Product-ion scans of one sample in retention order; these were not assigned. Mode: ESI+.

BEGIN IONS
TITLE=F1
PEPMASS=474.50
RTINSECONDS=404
147.064 240
221.086 285
341.017 851
342.019 392
369.120 245
429.083 483
445.122 602
446.118 407
447.120 373
451.213 715
461.273 351
465.195 536
467.189 999
469.197 318
END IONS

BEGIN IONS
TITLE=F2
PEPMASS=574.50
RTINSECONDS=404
505.302 181
527.276 118
543.257 159
555.245 342
557.219 138
557.268 138
558.236 128
559.254 552
561.262 999
562.273 317
566.321 119
569.229 199
571.241 310
572.253 157
END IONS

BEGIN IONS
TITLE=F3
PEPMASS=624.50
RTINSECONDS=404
355.068 584
356.071 198
527.279 228
528.268 249
601.256 240
610.179 999
611.185 575
612.185 456
612.330 251
614.351 282
615.240 230
615.337 221
616.368 954
617.375 339
END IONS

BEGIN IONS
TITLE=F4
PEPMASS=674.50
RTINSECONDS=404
429.093 177
653.375 201
654.330 962
655.349 363
656.358 999
657.372 376
658.308 173
658.392 190
659.267 195
662.362 178
669.340 301
670.330 681
671.327 300
672.335 658
END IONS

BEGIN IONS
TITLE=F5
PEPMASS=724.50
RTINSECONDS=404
112.893 473
561.186 428
654.340 462
701.321 449
701.420 660
706.436 480
710.420 481
714.357 999
715.282 518
716.331 483
717.300 970
718.298 732
720.386 486
722.364 700
END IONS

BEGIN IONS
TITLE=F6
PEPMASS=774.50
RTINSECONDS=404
750.461 610
751.458 683
753.412 509
754.883 365
755.371 436
758.225 628
759.225 845
760.377 350
763.250 409
763.849 748
764.355 631
766.436 999
767.436 454
772.374 367
END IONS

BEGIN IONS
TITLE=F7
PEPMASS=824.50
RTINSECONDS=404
355.070 512
551.501 618
803.258 527
804.735 717
806.068 796
806.385 574
807.643 431
811.367 677
814.410 867
815.435 509
816.399 722
818.400 388
819.363 999
822.701 822
END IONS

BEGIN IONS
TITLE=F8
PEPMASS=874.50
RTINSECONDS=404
552.527 197
577.522 268
578.531 277
579.534 221
603.534 189
850.789 200
851.346 168
852.802 257
861.377 307
861.528 999
862.282 269
862.529 599
863.466 157
865.831 225
END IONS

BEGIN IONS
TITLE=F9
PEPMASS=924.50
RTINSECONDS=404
903.691 343
905.557 999
907.257 240
909.427 276
910.260 275
912.185 310
914.503 241
915.404 313
916.276 345
917.439 345
919.943 277
922.003 262
922.519 435
922.981 557
END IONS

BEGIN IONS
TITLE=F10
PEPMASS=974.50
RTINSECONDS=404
112.891 359
938.440 356
950.959 448
951.534 359
952.959 538
957.428 540
958.385 450
962.409 902
964.112 361
966.819 959
967.200 999
967.518 958
967.852 633
972.579 412
END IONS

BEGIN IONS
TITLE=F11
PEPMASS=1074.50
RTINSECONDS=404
868.366 315
961.360 331
1035.466 344
1044.191 345
1051.817 779
1054.420 347
1056.280 999
1057.995 521
1058.946 608
1064.404 436
1064.984 349
1065.754 698
1068.287 523
1072.047 350
END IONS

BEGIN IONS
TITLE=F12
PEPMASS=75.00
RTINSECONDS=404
51.022 37
53.002 160
55.050 43
56.050 56
58.065 54
59.049 999
60.051 140
60.082 58
61.037 262
67.047 38
69.043 173
70.062 43
72.046 39
END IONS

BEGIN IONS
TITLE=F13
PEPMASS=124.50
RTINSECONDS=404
58.065 391
59.047 159
59.071 101
65.037 148
73.063 117
79.051 71
91.054 89
107.075 63
109.008 78
114.091 149
115.092 100
118.085 999
119.087 74
121.027 76
END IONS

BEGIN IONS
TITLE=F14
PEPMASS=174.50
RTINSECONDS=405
93.069 375
103.055 444
105.073 433
107.085 429
120.084 618
135.044 999
135.102 490
149.023 728
157.096 414
160.100 377
162.115 902
163.038 582
163.125 412
171.113 366
END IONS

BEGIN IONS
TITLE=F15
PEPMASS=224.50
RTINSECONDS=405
91.055 199
103.055 273
120.081 999
121.075 256
146.059 183
149.023 531
159.068 205
161.108 291
165.055 194
188.072 260
205.158 497
207.113 902
209.150 250
220.180 192
END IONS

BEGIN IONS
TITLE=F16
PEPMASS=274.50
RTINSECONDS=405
89.058 487
120.079 118
133.084 395
136.061 58
149.022 999
150.024 86
166.085 94
177.112 246
195.122 97
205.085 64
237.160 65
239.149 110
255.170 90
269.146 51
END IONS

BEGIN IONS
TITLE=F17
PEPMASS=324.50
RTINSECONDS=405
89.058 210
103.038 82
133.085 213
177.111 147
239.147 91
251.148 101
283.174 520
284.178 203
297.153 335
305.156 716
306.158 138
319.135 217
321.130 999
322.133 238
END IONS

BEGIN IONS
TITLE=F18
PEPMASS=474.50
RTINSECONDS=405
341.020 851
429.088 572
443.224 302
445.127 878
446.127 473
447.120 361
451.217 970
453.189 296
459.185 292
461.281 573
465.189 770
467.186 999
468.194 347
469.195 295
END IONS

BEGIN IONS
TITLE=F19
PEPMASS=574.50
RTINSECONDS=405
505.297 188
543.250 130
551.500 98
555.246 206
556.295 155
557.252 281
559.255 373
559.310 217
561.266 999
562.274 264
564.293 105
569.256 241
571.245 214
572.256 114
END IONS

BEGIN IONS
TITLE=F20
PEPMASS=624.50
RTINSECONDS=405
355.070 542
601.248 323
606.350 325
609.330 180
610.182 770
611.188 469
612.183 459
612.326 241
613.195 198
614.350 362
615.247 234
616.369 999
617.378 317
618.360 332
END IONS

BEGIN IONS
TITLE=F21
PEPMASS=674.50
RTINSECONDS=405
429.091 279
617.372 211
653.369 464
654.345 804
655.334 371
656.352 999
657.290 297
657.378 266
658.350 292
668.374 245
669.328 252
670.328 354
671.312 514
672.346 658
END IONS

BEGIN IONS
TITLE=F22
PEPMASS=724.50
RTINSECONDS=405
634.330 474
701.361 524
702.367 528
704.328 999
711.428 498
712.284 557
714.372 614
715.284 613
716.351 585
717.257 505
720.257 724
720.384 533
722.282 613
722.779 502
END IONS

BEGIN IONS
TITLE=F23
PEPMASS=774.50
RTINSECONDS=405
750.453 692
751.455 791
753.377 308
755.383 308
758.237 485
759.223 597
763.866 644
764.364 500
765.358 287
765.420 533
766.417 999
767.422 388
768.647 299
771.459 287
END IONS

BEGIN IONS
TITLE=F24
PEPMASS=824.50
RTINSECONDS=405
577.513 981
656.467 547
670.445 474
761.354 757
803.378 691
803.619 518
808.422 867
808.681 778
810.362 694
810.692 695
816.354 949
817.388 999
817.502 697
820.374 699
END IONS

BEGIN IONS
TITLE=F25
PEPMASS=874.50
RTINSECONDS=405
579.535 184
818.351 247
851.793 308
855.346 169
856.410 167
858.441 167
861.521 999
862.536 535
863.543 198
864.401 168
865.448 224
866.466 178
866.819 168
869.386 160
END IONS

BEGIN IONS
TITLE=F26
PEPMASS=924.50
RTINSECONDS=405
884.463 573
901.052 578
905.493 497
906.138 580
906.547 580
907.264 999
907.815 627
908.302 830
912.284 831
918.334 500
919.456 417
919.579 584
920.831 585
922.446 585
END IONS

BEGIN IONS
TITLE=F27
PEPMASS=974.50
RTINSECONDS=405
206.986 477
950.598 880
952.509 495
954.441 602
955.446 844
958.408 493
962.242 565
963.447 636
965.959 428
966.848 924
967.189 999
967.529 710
967.861 638
972.607 426
END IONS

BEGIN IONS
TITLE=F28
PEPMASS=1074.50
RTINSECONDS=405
1041.417 707
1056.901 567
1057.358 567
1057.895 709
1059.030 568
1060.915 568
1061.486 568
1063.345 569
1063.774 864
1064.248 569
1069.941 571
1070.178 647
1070.472 999
1074.513 648
END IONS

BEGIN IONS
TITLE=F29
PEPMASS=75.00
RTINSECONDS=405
53.002 107
59.050 999
60.052 60
60.080 52
61.034 180
65.040 47
69.045 135
70.064 42
73.064 97
END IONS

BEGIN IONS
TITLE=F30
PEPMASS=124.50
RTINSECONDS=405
55.053 110
58.064 588
59.048 384
59.070 213
65.038 202
70.064 102
73.063 242
77.038 100
91.055 136
114.090 186
118.084 999
119.089 112
121.025 188
122.093 122
END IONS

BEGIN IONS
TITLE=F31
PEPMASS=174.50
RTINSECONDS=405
77.040 246
81.070 242
103.048 262
115.052 295
120.044 246
120.081 345
121.031 247
128.063 253
133.066 278
135.046 587
149.023 999
158.116 288
162.111 591
163.038 402
END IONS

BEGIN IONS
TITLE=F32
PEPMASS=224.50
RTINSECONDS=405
93.070 232
103.055 214
120.081 877
121.072 205
146.059 232
149.022 502
159.068 208
161.107 216
165.054 298
188.072 342
205.159 596
207.114 999
217.105 212
220.181 248
END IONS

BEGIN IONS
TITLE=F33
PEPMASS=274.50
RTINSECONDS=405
89.058 319
120.079 136
133.086 462
149.023 999
150.027 73
152.106 59
166.086 96
177.112 250
195.121 62
205.087 76
237.163 80
239.151 130
255.172 84
265.158 49
END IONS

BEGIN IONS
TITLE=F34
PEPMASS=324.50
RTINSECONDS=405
87.043 107
89.058 387
103.037 165
133.084 305
177.111 127
239.149 102
251.148 145
283.174 545
284.175 190
297.153 338
305.156 663
319.137 175
321.130 999
322.133 254
END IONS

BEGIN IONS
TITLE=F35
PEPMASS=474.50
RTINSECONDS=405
147.064 294
221.086 288
341.019 999
342.011 351
429.089 648
430.091 312
445.120 877
446.125 351
447.113 251
451.214 804
461.272 409
462.270 256
465.185 717
467.194 798
END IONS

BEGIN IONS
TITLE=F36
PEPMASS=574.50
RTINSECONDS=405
505.302 209
506.307 129
553.227 155
555.245 348
556.292 206
557.236 301
559.257 512
560.259 170
561.269 999
562.271 350
563.269 198
569.241 149
571.232 256
572.284 165
END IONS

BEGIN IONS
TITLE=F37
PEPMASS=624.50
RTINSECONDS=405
355.068 522
356.072 187
527.293 235
601.251 285
606.346 233
610.179 787
611.186 631
612.188 374
612.341 179
614.364 312
615.239 219
616.370 999
617.273 203
617.383 317
END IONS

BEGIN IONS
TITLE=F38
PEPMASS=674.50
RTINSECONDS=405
429.093 157
653.374 320
654.342 984
655.268 152
655.346 349
656.357 999
657.278 417
657.370 274
658.317 189
659.257 170
662.398 151
670.345 301
671.347 177
672.339 480
END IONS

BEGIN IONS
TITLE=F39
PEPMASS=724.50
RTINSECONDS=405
702.370 600
705.320 826
706.303 634
707.327 712
709.356 637
711.424 661
712.297 968
713.415 659
714.354 690
716.366 583
717.310 667
719.389 999
720.355 583
722.394 719
END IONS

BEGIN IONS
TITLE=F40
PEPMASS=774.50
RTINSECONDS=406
750.448 444
751.443 384
752.425 667
755.381 608
758.233 619
759.219 846
761.218 485
763.363 399
763.848 636
764.343 561
764.457 637
765.393 586
766.405 999
769.411 375
END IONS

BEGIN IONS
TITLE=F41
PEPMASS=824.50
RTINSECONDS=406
549.489 149
551.499 999
552.506 341
575.501 410
577.526 700
578.523 298
804.655 158
808.420 138
809.428 185
812.410 159
815.346 154
820.717 219
821.365 202
822.766 294
END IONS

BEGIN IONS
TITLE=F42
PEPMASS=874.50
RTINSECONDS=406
551.514 196
577.530 222
850.779 270
852.436 205
853.373 204
853.528 216
858.369 259
860.464 204
861.522 999
862.275 465
862.527 535
863.509 355
867.859 273
869.108 206
END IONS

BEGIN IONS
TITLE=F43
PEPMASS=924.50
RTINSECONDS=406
112.895 474
206.984 535
902.046 599
902.390 517
902.486 513
902.678 513
904.535 941
905.415 942
905.544 771
906.452 942
906.824 688
920.039 522
922.007 999
922.957 523
END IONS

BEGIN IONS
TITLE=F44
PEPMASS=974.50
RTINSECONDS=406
950.533 327
952.388 353
957.678 328
959.567 355
965.442 330
966.879 378
967.186 850
967.515 714
967.864 238
968.204 330
968.495 354
970.508 425
972.396 283
972.607 999
END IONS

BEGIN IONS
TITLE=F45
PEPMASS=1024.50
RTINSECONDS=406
112.893 380
1001.397 415
1002.447 499
1002.836 628
1006.349 670
1006.529 999
1007.408 500
1007.860 417
1008.494 376
1013.302 835
1014.305 463
1017.579 335
1018.929 754
1022.710 420
END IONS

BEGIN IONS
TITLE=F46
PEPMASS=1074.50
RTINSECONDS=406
1054.434 665
1054.595 838
1058.516 999
1060.189 556
1062.185 445
1063.327 445
1063.548 445
1063.884 668
1067.854 558
1068.297 558
1069.400 669
1071.429 447
1071.570 447
1072.742 782
END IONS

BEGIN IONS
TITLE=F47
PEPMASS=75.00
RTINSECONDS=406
50.017 33
53.001 122
55.053 55
56.048 52
59.048 999
60.046 206
61.030 152
65.038 37
69.043 176
70.063 39
72.081 35
END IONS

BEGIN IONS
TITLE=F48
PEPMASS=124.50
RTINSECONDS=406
58.064 748
59.048 330
59.070 240
65.038 143
69.069 78
70.066 79
72.080 113
73.062 243
89.060 78
91.053 96
107.071 104
109.010 93
114.089 193
118.086 999
END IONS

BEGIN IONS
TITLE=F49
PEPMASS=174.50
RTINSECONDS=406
73.065 453
118.062 460
119.085 426
120.082 546
133.064 441
135.043 739
142.074 466
146.065 409
149.022 905
152.060 560
159.076 480
162.112 999
163.040 866
170.096 414
END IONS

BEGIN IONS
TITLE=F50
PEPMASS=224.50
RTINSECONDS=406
103.052 222
120.080 938
145.098 225
146.060 388
149.023 628
159.066 365
161.104 299
165.055 210
166.087 203
188.069 335
205.158 746
207.112 999
208.118 218
220.182 505
END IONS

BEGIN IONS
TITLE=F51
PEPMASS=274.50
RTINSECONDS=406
89.060 327
120.080 121
133.085 404
136.065 67
149.023 999
150.025 128
152.106 63
166.085 84
177.112 190
205.085 82
237.158 56
239.146 86
255.170 91
265.155 60
END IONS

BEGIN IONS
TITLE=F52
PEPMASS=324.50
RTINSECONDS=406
89.060 254
103.038 111
133.087 268
177.114 188
239.148 119
251.150 183
265.134 97
283.177 659
284.181 233
297.156 392
305.158 634
319.139 213
321.133 999
322.136 195
END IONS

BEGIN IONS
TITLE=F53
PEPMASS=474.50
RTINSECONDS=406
221.085 324
341.016 884
342.014 315
429.087 526
430.086 242
431.085 225
445.117 829
446.119 352
451.205 530
459.168 240
461.272 448
462.265 237
465.184 685
467.182 999
END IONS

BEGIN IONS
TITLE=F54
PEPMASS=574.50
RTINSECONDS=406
417.218 133
505.301 228
555.235 320
556.304 167
557.285 226
559.260 687
561.270 999
562.274 327
563.277 218
564.276 134
566.278 129
569.240 127
571.251 334
572.348 224
END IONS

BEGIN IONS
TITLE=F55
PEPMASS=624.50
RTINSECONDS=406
355.069 477
601.248 290
606.342 227
610.186 763
611.194 545
612.193 337
612.334 280
613.204 257
614.354 345
615.263 261
616.369 999
617.375 434
618.351 252
619.314 197
END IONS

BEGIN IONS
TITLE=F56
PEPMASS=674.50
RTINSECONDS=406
429.083 172
653.352 241
654.334 875
655.344 374
656.358 999
657.374 277
658.323 167
659.323 154
661.312 175
669.334 151
670.326 425
671.269 160
671.327 164
672.333 698
END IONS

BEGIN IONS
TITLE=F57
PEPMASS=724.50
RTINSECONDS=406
634.311 401
693.237 374
703.274 377
704.320 419
706.374 379
707.265 380
708.327 378
709.393 462
710.638 505
712.360 339
717.305 999
718.323 511
719.384 791
722.332 468
END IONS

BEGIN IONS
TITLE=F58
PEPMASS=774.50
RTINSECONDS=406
752.394 367
755.381 427
756.494 457
758.214 999
759.212 666
760.223 533
761.238 578
763.348 430
763.841 446
764.349 564
764.446 385
765.435 520
766.406 444
767.420 461
END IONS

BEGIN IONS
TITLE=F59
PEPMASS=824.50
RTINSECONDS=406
355.076 272
549.506 295
577.506 303
612.515 290
806.304 999
807.422 408
811.701 460
814.454 461
815.500 308
816.415 257
817.485 308
818.484 308
818.790 462
821.188 309
END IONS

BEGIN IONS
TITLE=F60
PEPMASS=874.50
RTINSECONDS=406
577.518 502
578.514 517
851.815 763
852.820 449
853.403 358
861.521 996
862.277 999
862.527 679
864.338 360
864.788 721
870.181 407
870.414 407
872.019 362
872.448 407
END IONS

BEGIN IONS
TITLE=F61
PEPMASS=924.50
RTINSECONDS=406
902.363 496
902.555 741
905.544 742
906.289 934
907.247 749
910.398 375
912.360 497
913.653 621
914.222 999
914.413 559
915.429 722
919.579 436
920.227 499
921.548 566
END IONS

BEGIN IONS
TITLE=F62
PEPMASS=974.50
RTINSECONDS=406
880.329 424
947.399 549
952.563 661
958.465 480
960.169 366
962.449 477
966.398 999
966.856 478
967.194 444
967.421 881
967.520 886
967.867 588
969.439 441
972.588 997
END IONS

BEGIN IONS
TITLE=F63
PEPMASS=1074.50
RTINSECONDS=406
112.898 273
206.985 345
948.465 404
1055.433 320
1055.594 480
1057.833 564
1064.501 999
1065.431 268
1066.146 268
1066.805 321
1068.092 643
1069.450 643
1069.681 268
1072.602 269
END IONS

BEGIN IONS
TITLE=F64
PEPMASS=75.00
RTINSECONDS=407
53.002 58
53.037 42
55.054 76
59.050 999
60.049 108
60.081 35
61.032 86
63.998 34
69.044 102
END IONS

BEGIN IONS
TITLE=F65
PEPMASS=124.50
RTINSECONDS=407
58.065 625
59.049 311
59.073 184
65.039 183
70.066 172
72.082 103
73.065 118
77.038 96
79.054 128
83.050 137
114.092 195
118.087 999
119.091 95
121.079 98
END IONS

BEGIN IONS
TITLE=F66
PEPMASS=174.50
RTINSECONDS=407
59.048 354
77.038 403
81.069 344
84.957 346
95.084 420
120.080 743
133.064 450
135.044 825
135.103 370
146.058 348
149.024 999
162.111 690
163.037 580
170.098 393
END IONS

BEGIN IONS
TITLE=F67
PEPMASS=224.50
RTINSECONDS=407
91.053 260
103.052 204
118.064 202
120.080 999
121.073 305
146.058 273
149.021 884
159.065 246
161.107 259
188.071 263
205.157 594
207.111 799
208.118 254
222.112 211
END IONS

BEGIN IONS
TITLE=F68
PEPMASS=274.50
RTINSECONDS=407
89.058 240
120.081 106
121.028 45
133.086 317
149.023 999
150.026 108
152.107 44
166.087 64
177.112 159
195.121 59
205.087 90
237.162 44
239.150 55
255.169 61
END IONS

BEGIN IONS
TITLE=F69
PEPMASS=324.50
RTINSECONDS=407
89.059 245
103.038 123
133.084 269
177.110 154
207.121 124
239.144 136
251.147 193
283.174 529
284.178 197
297.152 362
305.156 563
319.135 215
321.129 999
322.132 227
END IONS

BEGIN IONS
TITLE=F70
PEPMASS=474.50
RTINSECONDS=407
147.065 292
221.084 344
341.015 889
342.022 347
369.121 309
429.090 587
430.088 298
445.123 844
446.119 528
451.217 540
453.177 315
461.274 538
465.185 699
467.192 999
END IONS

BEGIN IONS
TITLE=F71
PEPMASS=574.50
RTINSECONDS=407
505.307 256
543.265 114
555.241 317
556.299 224
557.261 336
559.257 678
560.265 184
561.269 999
562.273 309
563.267 142
565.262 112
569.224 193
571.242 225
572.348 129
END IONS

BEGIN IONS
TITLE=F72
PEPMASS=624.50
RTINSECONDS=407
355.070 444
601.248 381
604.363 181
610.184 536
611.190 353
611.263 444
612.183 309
612.336 186
613.190 182
614.350 230
615.256 298
615.358 183
616.372 999
617.376 563
END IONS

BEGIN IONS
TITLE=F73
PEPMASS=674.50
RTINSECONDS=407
341.014 118
616.372 139
653.356 164
654.345 921
655.346 366
656.354 999
657.240 131
657.354 296
658.338 313
662.374 132
668.272 136
669.360 141
670.321 361
672.328 690
END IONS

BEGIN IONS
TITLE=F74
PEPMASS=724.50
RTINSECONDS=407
635.263 253
701.322 999
703.280 358
709.389 386
711.270 300
711.442 284
714.289 268
715.366 479
716.352 316
716.384 315
717.435 420
719.386 574
720.381 558
721.321 299
END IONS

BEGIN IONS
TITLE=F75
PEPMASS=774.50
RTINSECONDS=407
751.474 634
754.362 583
755.412 523
758.217 754
759.253 999
760.218 620
763.255 490
763.870 873
764.455 454
765.407 869
766.429 778
766.644 641
767.457 682
768.692 643
END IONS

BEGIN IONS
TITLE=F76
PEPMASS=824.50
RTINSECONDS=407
803.309 769
803.434 452
804.333 566
805.351 542
806.315 626
807.315 999
807.443 510
814.394 861
814.665 683
815.235 543
815.434 715
818.414 456
819.314 628
819.727 860
END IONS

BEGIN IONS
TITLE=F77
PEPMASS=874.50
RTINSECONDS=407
834.275 210
852.464 309
852.786 309
853.750 395
861.189 192
861.367 226
861.516 999
862.386 192
862.515 485
863.493 192
864.771 235
865.056 257
868.308 269
868.456 226
END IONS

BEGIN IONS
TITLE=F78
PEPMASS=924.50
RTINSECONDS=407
903.458 438
904.838 493
905.573 493
906.298 329
911.417 415
911.758 275
912.099 495
913.171 806
913.439 275
913.667 495
913.911 440
917.233 276
917.340 276
920.534 999
END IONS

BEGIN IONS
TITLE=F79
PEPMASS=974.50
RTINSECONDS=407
112.894 277
950.545 489
951.458 739
952.422 612
953.281 368
957.454 307
960.182 371
966.853 558
967.176 743
967.518 372
967.869 467
968.468 370
968.959 618
972.567 999
END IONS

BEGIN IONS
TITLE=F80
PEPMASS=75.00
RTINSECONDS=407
53.002 59
55.054 51
59.050 999
60.051 146
61.040 76
69.044 188
END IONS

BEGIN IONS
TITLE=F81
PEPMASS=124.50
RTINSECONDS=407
55.054 183
58.064 697
59.048 474
59.071 228
65.038 200
70.062 155
72.079 208
73.063 341
77.037 200
79.054 161
114.092 304
118.085 999
119.086 156
122.089 161
END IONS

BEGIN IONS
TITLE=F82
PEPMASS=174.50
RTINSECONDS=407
73.063 570
79.054 361
95.084 336
103.037 432
120.080 489
121.082 481
131.080 392
133.063 641
135.043 999
145.067 393
149.020 764
157.088 352
162.113 937
163.040 729
END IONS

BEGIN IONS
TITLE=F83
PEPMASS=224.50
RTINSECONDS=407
117.059 378
120.079 637
146.059 431
149.023 999
159.063 338
161.104 450
165.055 432
182.111 352
188.070 405
203.144 327
205.159 906
207.109 683
214.091 334
220.186 340
END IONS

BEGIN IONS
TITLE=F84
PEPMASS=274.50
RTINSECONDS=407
89.060 192
120.080 86
121.029 37
133.086 241
136.067 38
149.024 999
150.025 86
166.087 59
177.114 166
195.122 59
205.088 63
237.161 46
239.152 44
255.174 55
END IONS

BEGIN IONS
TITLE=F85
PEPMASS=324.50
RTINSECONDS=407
89.060 230
131.069 117
133.084 280
177.110 156
207.121 201
239.147 117
251.147 254
283.174 580
284.178 194
297.152 402
305.156 526
319.136 240
321.130 999
322.134 179
END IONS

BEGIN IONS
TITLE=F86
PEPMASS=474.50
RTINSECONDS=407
341.017 707
342.018 236
429.090 463
430.085 256
445.121 781
446.121 280
447.119 241
451.156 247
451.217 286
453.172 266
461.279 329
462.270 257
465.175 381
467.191 999
END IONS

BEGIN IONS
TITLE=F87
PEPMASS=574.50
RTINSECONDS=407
505.301 190
553.244 145
555.221 300
556.293 188
557.218 135
557.282 232
559.264 503
560.274 222
561.268 999
562.265 382
563.274 133
565.263 142
569.220 186
571.233 252
END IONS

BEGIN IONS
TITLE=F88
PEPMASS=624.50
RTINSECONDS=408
355.066 378
531.315 206
601.250 219
610.186 518
611.180 406
611.257 224
612.188 177
612.284 167
614.347 292
615.247 205
616.366 999
617.260 194
617.374 296
618.353 155
END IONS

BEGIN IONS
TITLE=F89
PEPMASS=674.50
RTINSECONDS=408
545.292 185
638.347 282
653.364 354
654.340 999
655.330 572
656.360 922
657.250 254
657.376 317
661.300 273
667.373 268
669.332 192
670.333 474
671.338 400
672.332 948
END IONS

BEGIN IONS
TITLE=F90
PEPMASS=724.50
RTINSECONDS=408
617.276 518
701.300 621
703.275 599
704.321 550
707.366 486
711.378 697
713.270 557
713.402 418
714.356 999
715.356 719
717.327 560
717.450 441
719.350 467
721.373 467
END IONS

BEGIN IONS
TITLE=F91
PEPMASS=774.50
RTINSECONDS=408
751.449 786
752.456 516
753.432 549
756.317 360
758.231 448
759.227 999
760.216 569
761.260 396
763.840 554
764.348 431
765.413 829
766.429 624
767.425 571
769.422 415
END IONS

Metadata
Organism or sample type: Homo sapiens
Acquired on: TripleTOF 5600+
Run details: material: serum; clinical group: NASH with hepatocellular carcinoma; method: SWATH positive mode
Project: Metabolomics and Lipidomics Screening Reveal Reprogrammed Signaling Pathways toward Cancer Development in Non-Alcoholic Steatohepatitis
